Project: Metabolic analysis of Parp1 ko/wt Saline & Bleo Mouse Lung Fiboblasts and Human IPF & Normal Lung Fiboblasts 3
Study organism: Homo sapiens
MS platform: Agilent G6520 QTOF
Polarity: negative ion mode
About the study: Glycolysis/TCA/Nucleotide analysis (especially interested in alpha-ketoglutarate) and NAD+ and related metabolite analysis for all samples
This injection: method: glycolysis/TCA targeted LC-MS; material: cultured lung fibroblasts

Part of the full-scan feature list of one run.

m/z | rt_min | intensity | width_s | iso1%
171.101 | 6.15 | 1.4e3 | 23 | -
115.075 | 6.18 | 2.0e3 | 94 | -
305.017 | 6.18 | 1.2e3 | 11 | -
194.903 | 6.18 | 1.2e3 | 7 | -
263.054 | 6.21 | 1.6e3 | 29 | -
138.018 | 6.21 | 1.3e3 | 27 | -
121.033 | 6.23 | 1.4e3 | 56 | -
281.247 | 6.26 | 1.7e3 | 76 | -
693.968 | 6.46 | 1.3e3 | 12 | -
284.265 | 6.73 | 1.6e3 | 8 | -
171.137 | 6.74 | 2.3e3 | 172 | -
345.089 | 6.78 | 1.3e3 | 83 | -
176.989 | 6.84 | 1.3e3 | 39 | -
248.042 | 6.86 | 2.2e3 | 102 | -
194.905 | 6.88 | 1.5e3 | 78 | -
253.216 | 6.91 | 1.4e3 | 221 | -
274.051 | 6.94 | 1.7e3 | 175 | -
157.122 | 7.08 | 3.7e3 | 99 | -
284.267 | 7.11 | 1.6e3 | 274 | -
983.996 | 7.16 | 2.4e3 | 273 | -
728.995 | 7.16 | 1.8e3 | 82 | 20
121.032 | 7.29 | 1.4e3 | 32 | -
285.100 | 7.39 | 3.4e3 | 405 | -
207.069 | 7.44 | 1.0e4 | 468 | -
143.106 | 7.54 | 2.7e3 | 25 | -
263.052 | 7.56 | 1.7e3 | 139 | -
121.035 | 7.61 | 1.3e3 | 13 | -
194.905 | 7.61 | 1.2e3 | 39 | -
193.053 | 7.62 | 2.3e3 | 410 | -
208.070 | 7.75 | 1.7e3 | 94 | -
121.032 | 7.75 | 1.3e3 | 76 | -
175.042 | 7.85 | 1.3e4 | 522 | -
129.091 | 7.89 | 1.4e3 | 30 | -
1008.003 | 7.89 | 1.4e3 | 20 | -
305.018 | 7.89 | 1.3e3 | 32 | -
172.957 | 8.02 | 2.5e3 | 378 | -
135.894 | 8.17 | 1.3e3 | 60 | -
171.139 | 8.20 | 1.5e3 | 9 | -
194.907 | 8.22 | 1.2e3 | 10 | -
115.075 | 8.24 | 1.9e3 | 97 | -
248.043 | 8.38 | 2.2e3 | 44 | -
256.238 | 8.45 | 2.3e3 | 10 | -
278.152 | 8.48 | 2.1e3 | 17 | 29
1040.038 | 8.50 | 4.2e4 | 9 | 26
896.014 | 8.50 | 7.6e3 | 5 | 24
706.993 | 8.50 | 2.4e3 | 145 | -
983.997 | 8.50 | 2.3e3 | 53 | -
715.971 | 8.50 | 1.6e3 | 6 | -
796.021 | 8.50 | 1.2e3 | 29 | -
935.965 | 8.50 | 1.1e3 | 6 | -
242.175 | 8.52 | 1.2e4 | 17 | 18
176.044 | 8.58 | 1.9e3 | 116 | -
135.894 | 8.60 | 1.3e3 | 80 | -
263.052 | 8.87 | 1.6e3 | 36 | -
228.164 | 8.88 | 1.6e3 | 5 | -
242.179 | 8.88 | 1.1e3 | 7 | -
228.160 | 8.98 | 2.6e3 | 18 | 17
248.042 | 9.01 | 2.3e3 | 174 | -
281.247 | 9.03 | 1.2e3 | 119 | -
171.136 | 9.10 | 1.6e3 | 60 | -
121.029 | 9.15 | 1.8e4 | 17 | 11
274.052 | 9.18 | 1.4e3 | 8 | -
172.956 | 9.20 | 1.9e3 | 9 | -
77.039 | 9.20 | 1.5e3 | 12 | -
1042.038 | 9.23 | 2.2e3 | 41 | 24
124.007 | 9.25 | 1.3e3 | 19 | -
263.050 | 9.33 | 1.5e3 | 7 | -
345.087 | 9.41 | 1.5e3 | 208 | -
171.137 | 9.45 | 1.7e3 | 95 | -
143.107 | 9.46 | 1.8e3 | 121 | -
285.100 | 9.48 | 2.3e3 | 107 | -
214.143 | 9.49 | 1.1e3 | 19 | -
305.017 | 9.53 | 1.3e3 | 18 | -
154.945 | 9.53 | 1.3e3 | 54 | -
299.000 | 9.61 | 1.2e3 | 18 | -
193.051 | 9.64 | 1.6e3 | 8 | -
208.934 | 9.73 | 2.0e3 | 102 | -
274.048 | 9.73 | 1.5e3 | 8 | -
208.070 | 9.79 | 1.3e3 | 61 | -
193.051 | 9.93 | 1.7e3 | 14 | -
176.042 | 9.99 | 1.6e3 | 12 | -
728.998 | 9.99 | 1.1e3 | 7 | -
281.247 | 10.12 | 1.2e3 | 49 | -
249.036 | 10.21 | 6.7e3 | 443 | -
176.045 | 10.21 | 1.5e3 | 35 | -
274.051 | 10.26 | 1.9e3 | 237 | -
299.003 | 10.34 | 1.2e3 | 26 | -
193.054 | 10.46 | 1.6e3 | 16 | -
157.122 | 10.57 | 2.3e3 | 194 | -
263.052 | 10.62 | 1.1e3 | 5 | -
125.042 | 10.66 | 2.1e3 | 75 | -
116.971 | 10.77 | 1.1e3 | 54 | -
241.217 | 10.89 | 1.4e3 | 78 | -
176.044 | 10.92 | 1.4e3 | 88 | -
984.002 | 10.99 | 1.5e3 | 52 | -
210.933 | 11.04 | 1.2e3 | 46 | -
171.136 | 11.07 | 1.5e3 | 23 | -
143.106 | 11.10 | 1.5e3 | 90 | -
171.137 | 11.20 | 1.3e3 | 28 | -
437.088 | 11.27 | 2.1e3 | 16 | -
217.002 | 11.28 | 4.8e3 | 423 | -
959.979 | 11.28 | 1.8e3 | 54 | -
128.035 | 11.30 | 2.1e3 | 23 | -
121.031 | 11.30 | 1.3e3 | 103 | -
248.043 | 11.43 | 2.0e3 | 22 | -
285.101 | 11.45 | 1.7e3 | 23 | -
274.052 | 11.48 | 1.7e3 | 13 | -
263.053 | 11.48 | 1.3e3 | 35 | -
171.134 | 11.53 | 1.1e3 | 7 | -
284.266 | 11.65 | 1.4e3 | 79 | -
984.009 | 11.65 | 1.3e3 | 20 | -
274.051 | 11.70 | 1.5e3 | 38 | -
285.100 | 11.80 | 1.6e3 | 84 | -
227.200 | 11.80 | 1.2e3 | 124 | -
163.024 | 11.83 | 3.2e3 | 17 | -
1031.015 | 11.98 | 1.5e3 | 80 | -
116.970 | 12.15 | 2.1e3 | 20 | -
176.985 | 12.15 | 1.6e3 | 22 | -
59.014 | 12.38 | 7.4e3 | 105 | -
92.927 | 12.38 | 1.5e3 | 80 | -
193.054 | 12.40 | 1.3e3 | 8 | -
984.002 | 12.43 | 1.5e3 | 50 | -
305.021 | 12.46 | 1.5e3 | 61 | -
141.016 | 12.48 | 3.0e4 | 104 | -
210.931 | 12.51 | 1.8e3 | 83 | -
284.265 | 12.51 | 1.4e3 | 47 | -
94.924 | 12.51 | 1.2e3 | 76 | -
116.971 | 12.54 | 2.9e3 | 65 | -
171.137 | 12.54 | 1.2e3 | 107 | -
959.979 | 12.58 | 1.6e3 | 50 | -
118.969 | 12.58 | 1.2e3 | 59 | -
142.020 | 12.59 | 2.0e3 | 42 | -
256.234 | 12.68 | 1.8e3 | 15 | 28
286.910 | 12.68 | 1.6e3 | 84 | -
241.215 | 12.71 | 1.3e3 | 33 | -
223.023 | 12.79 | 1.5e3 | 11 | -
176.983 | 12.81 | 2.3e3 | 93 | -
248.039 | 12.86 | 1.2e3 | 12 | -
142.019 | 12.89 | 1.5e3 | 43 | -
152.938 | 13.07 | 1.6e3 | 90 | -
223.024 | 13.29 | 1.3e3 | 18 | -
285.099 | 13.44 | 1.4e3 | 38 | -
171.136 | 13.49 | 1.2e3 | 40 | -
241.216 | 13.59 | 1.3e3 | 62 | -
116.969 | 13.69 | 1.3e3 | 10 | -
274.052 | 13.74 | 1.3e3 | 36 | -
154.945 | 13.77 | 1.8e3 | 101 | -
284.266 | 13.79 | 1.4e3 | 61 | -
248.043 | 13.92 | 1.4e3 | 33 | -
274.050 | 14.00 | 1.2e3 | 22 | -
261.059 | 14.09 | 2.2e3 | 10 | -
1030.011 | 14.10 | 6.2e3 | 359 | -
984.001 | 14.10 | 1.3e3 | 59 | -
305.020 | 14.10 | 1.2e3 | 18 | -
256.235 | 14.20 | 2.0e3 | 337 | -
248.041 | 14.20 | 1.7e3 | 11 | -
197.808 | 14.22 | 1.1e3 | 16 | -
288.912 | 14.35 | 1.2e3 | 10 | -
210.931 | 14.45 | 3.3e3 | 61 | -
174.954 | 14.47 | 1.3e3 | 75 | -
249.035 | 14.48 | 3.3e3 | 78 | -
285.098 | 14.55 | 1.2e3 | 40 | -
578.026 | 14.65 | 2.4e3 | 17 | 20
698.077 | 14.65 | 2.3e3 | 17 | 31
780.024 | 14.67 | 1.9e3 | 51 | -
171.135 | 14.67 | 1.2e3 | 19 | -
662.099 | 14.68 | 2.0e4 | 16 | 27
562.034 | 14.68 | 1.8e3 | 16 | -
540.051 | 14.70 | 6.5e4 | 17 | 19
720.057 | 14.70 | 7.1e3 | 18 | 24
576.028 | 14.70 | 5.7e3 | 17 | 24
261.056 | 14.93 | 1.7e3 | 30 | -
284.266 | 14.95 | 1.2e3 | 71 | -
325.017 | 14.96 | 1.5e3 | 85 | -
274.051 | 15.00 | 1.2e3 | 93 | -
487.283 | 15.05 | 1.2e3 | 131 | -
234.921 | 15.44 | 1.9e3 | 57 | -
210.931 | 15.51 | 4.6e3 | 122 | -
959.985 | 15.53 | 2.3e3 | 29 | -
288.908 | 15.54 | 2.7e3 | 119 | -
241.218 | 15.58 | 1.3e3 | 22 | -
983.994 | 15.58 | 1.1e3 | 36 | -
249.032 | 15.59 | 2.5e3 | 53 | -
330.913 | 15.61 | 1.2e3 | 13 | -
116.969 | 15.69 | 1.1e3 | 19 | -
261.056 | 15.74 | 1.5e3 | 30 | -
234.922 | 15.89 | 1.5e3 | 33 | -
292.891 | 15.89 | 1.2e3 | 50 | -
241.216 | 15.91 | 1.2e3 | 25 | -
233.923 | 15.94 | 1.4e3 | 114 | -
232.924 | 15.96 | 7.9e3 | 115 | -
286.911 | 15.96 | 5.1e3 | 108 | 23
261.057 | 15.98 | 1.3e3 | 11 | -
209.933 | 16.11 | 1.4e3 | 73 | -
208.934 | 16.14 | 8.8e3 | 123 | -
312.905 | 16.17 | 1.5e3 | 23 | -
959.986 | 16.19 | 3.1e3 | 12 | -
285.097 | 16.19 | 1.2e3 | 31 | -
116.970 | 16.27 | 1.2e3 | 69 | -
984.008 | 16.29 | 1.3e3 | 51 | -
